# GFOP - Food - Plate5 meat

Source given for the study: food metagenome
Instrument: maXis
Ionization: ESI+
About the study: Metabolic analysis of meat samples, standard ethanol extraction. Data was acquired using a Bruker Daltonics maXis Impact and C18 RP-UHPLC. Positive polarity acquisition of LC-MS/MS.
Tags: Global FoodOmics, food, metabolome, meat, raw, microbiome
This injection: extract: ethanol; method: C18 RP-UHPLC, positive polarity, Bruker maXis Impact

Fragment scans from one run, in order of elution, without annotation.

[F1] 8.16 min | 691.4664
below 5% | 256.2384 / 255.2341 / 185.0792 / 257.2406 / 283.2652 / 688.4295
25-60% | 184.0747
above 60% of base peak | 691.4667

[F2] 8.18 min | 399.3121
below 5% | 184.0768
5-25% | 175.0171 / 231.0811
above 60% of base peak | 399.3115

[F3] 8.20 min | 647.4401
below 5% | 644.0133 / 255.2353
5-25% | 644.4099 / 184.0735 / 645.4207
above 60% of base peak | 647.4368

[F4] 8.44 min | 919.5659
5-25% | 228.2081 / 177.1145 / 199.1693 / 188.0961 / 917.5772 / 613.5460 / 916.5605 / 172.1435 / 612.5433 / 312.2990 / 611.5490 / 613.3481 / 918.0579
25-60% | 311.2973 / 133.0872
above 60% of base peak | 919.5635 / 227.2023 / 171.1380

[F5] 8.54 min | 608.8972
below 5% | 133.0863 / 607.0379 / 435.2187 / 89.0600 / 285.2685
5-25% | 284.2696 / 607.3643
above 60% of base peak | 283.2650

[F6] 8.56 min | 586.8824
below 5% | 177.1148 / 99.0444 / 311.2964 / 171.1378 / 435.2260 / 199.1702
5-25% | 89.0617 / 133.0841
25-60% | 284.2686
above 60% of base peak | 283.2652

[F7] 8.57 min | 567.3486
below 5% | 564.3387 / 435.2214 / 99.0443 / 133.0890 / 283.2137
5-25% | 284.2691
25-60% | 283.2651
above 60% of base peak | 567.3467

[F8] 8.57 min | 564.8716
below 5% | 133.0880 / 89.0620
5-25% | 284.2685
above 60% of base peak | 283.2654

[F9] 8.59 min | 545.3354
below 5% | 542.8288 / 542.3268
5-25% | 284.2684
25-60% | 283.2658
above 60% of base peak | 545.3345

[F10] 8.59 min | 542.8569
below 5% | 184.0758 / 89.0611
5-25% | 284.2684
above 60% of base peak | 283.2648

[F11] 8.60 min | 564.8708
below 5% | 177.1148
5-25% | 284.2708 / 133.0854 / 199.1711 / 171.1381 / 310.3171 / 311.2993
above 60% of base peak | 283.2665

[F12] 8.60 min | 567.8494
5-25% | 284.2678 / 566.3351 / 311.2948 / 184.0743 / 310.3132
above 60% of base peak | 283.2662 / 567.8486

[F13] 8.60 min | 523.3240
below 5% | 184.0734 / 520.3175 / 520.8133
5-25% | 284.2669
25-60% | 283.2646
above 60% of base peak | 523.3212

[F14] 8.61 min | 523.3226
below 5% | 184.0742 / 520.3119 / 391.1968 / 99.0463 / 133.0875
5-25% | 284.2693
25-60% | 283.2662
above 60% of base peak | 523.3214

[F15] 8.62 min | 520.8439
below 5% | 99.0452 / 347.1693
5-25% | 284.2688 / 184.0751
above 60% of base peak | 283.2656

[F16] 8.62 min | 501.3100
below 5% | 498.2992 / 347.1678 / 498.7984 / 499.3000 / 99.0436 / 207.0526
5-25% | 284.2684
25-60% | 283.2662
above 60% of base peak | 501.3088

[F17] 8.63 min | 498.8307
below 5% | 111.0418 / 303.1483
5-25% | 284.2682 / 95.0857
above 60% of base peak | 283.2657

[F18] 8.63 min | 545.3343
below 5% | 89.0610 / 311.2971
5-25% | 545.3301 / 184.0761 / 199.1725
25-60% | 284.2702
above 60% of base peak | 283.2654

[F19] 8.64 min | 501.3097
below 5% | 283.1956 / 199.1719 / 216.0851 / 499.2961 / 171.1421 / 99.0462
5-25% | 284.2657 / 498.7994
25-60% | 283.2664
above 60% of base peak | 501.3072

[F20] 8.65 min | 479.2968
below 5% | 204.0847 / 207.0580 / 277.1009
5-25% | 476.2881 / 284.2683 / 476.7853
25-60% | 283.2663
above 60% of base peak | 479.2955

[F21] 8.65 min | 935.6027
below 5% | 628.5430 / 629.5474 / 326.0629 / 285.2708 / 931.6470 / 133.0879 / 932.6502 / 627.5424 / 155.0727
5-25% | 283.2655 / 284.2699
above 60% of base peak | 935.6012

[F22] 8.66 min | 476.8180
5-25% | 260.1069 / 284.2690 / 337.2767
above 60% of base peak | 283.2660

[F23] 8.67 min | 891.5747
below 5% | 585.5340 / 311.2953 / 133.0880 / 285.2725 / 887.6215 / 227.2018 / 184.0753
5-25% | 283.2662 / 284.2692
above 60% of base peak | 891.5758

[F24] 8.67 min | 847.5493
below 5% | 284.2709 / 311.2986 / 184.0762 / 285.2683 / 312.2997 / 133.0862 / 844.6064 / 811.0032
5-25% | 283.2658
above 60% of base peak | 847.5489

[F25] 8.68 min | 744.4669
below 5% | 89.0617 / 741.9507 / 741.4490 / 227.2020 / 437.2367 / 742.4669 / 601.5139 / 678.9285 / 599.5110 / 313.3036 / 313.2770 / 361.2760
5-25% | 184.0752 / 312.3025 / 600.5162 / 133.0879
25-60% | 311.2987
above 60% of base peak | 744.4634

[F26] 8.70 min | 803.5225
below 5% | 283.2665 / 284.2697 / 311.2985 / 185.0808 / 133.0869 / 801.7004 / 312.3032 / 285.2729 / 766.4668
5-25% | 184.0753
above 60% of base peak | 803.5228

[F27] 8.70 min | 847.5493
below 5% | 284.2720 / 311.2982 / 184.0757 / 133.0896 / 227.1993 / 811.0071 / 810.5150 / 573.5317 / 285.2741 / 788.4995 / 312.3098 / 789.5092
5-25% | 283.2676
above 60% of base peak | 847.5490

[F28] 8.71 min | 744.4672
below 5% | 385.2773 / 599.5161 / 741.9570 / 313.2763 / 227.2035 / 601.5223 / 177.1170 / 330.2832 / 742.4639 / 89.0633 / 305.1635
5-25% | 184.0757 / 312.3024 / 600.5138 / 741.4594 / 133.0878
above 60% of base peak | 744.4635 / 311.2986

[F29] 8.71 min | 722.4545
below 5% | 227.2073 / 133.0873 / 720.4449 / 349.1835 / 481.2784 / 243.1240 / 338.2798 / 656.4160 / 393.2140 / 267.2695 / 89.0617
5-25% | 184.0766 / 312.2990 / 337.2767 / 719.9459 / 719.4428
25-60% | 311.2995
above 60% of base peak | 722.4510

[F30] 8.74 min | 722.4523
below 5% | 338.2766 / 133.0882 / 227.2049 / 393.2137 / 719.9471 / 720.4646 / 267.2649 / 109.1042 / 719.4155 / 437.2453 / 720.4023 / 388.2647 / 164.0123
5-25% | 184.0773 / 312.3023 / 337.2754
above 60% of base peak | 722.4497 / 311.2989
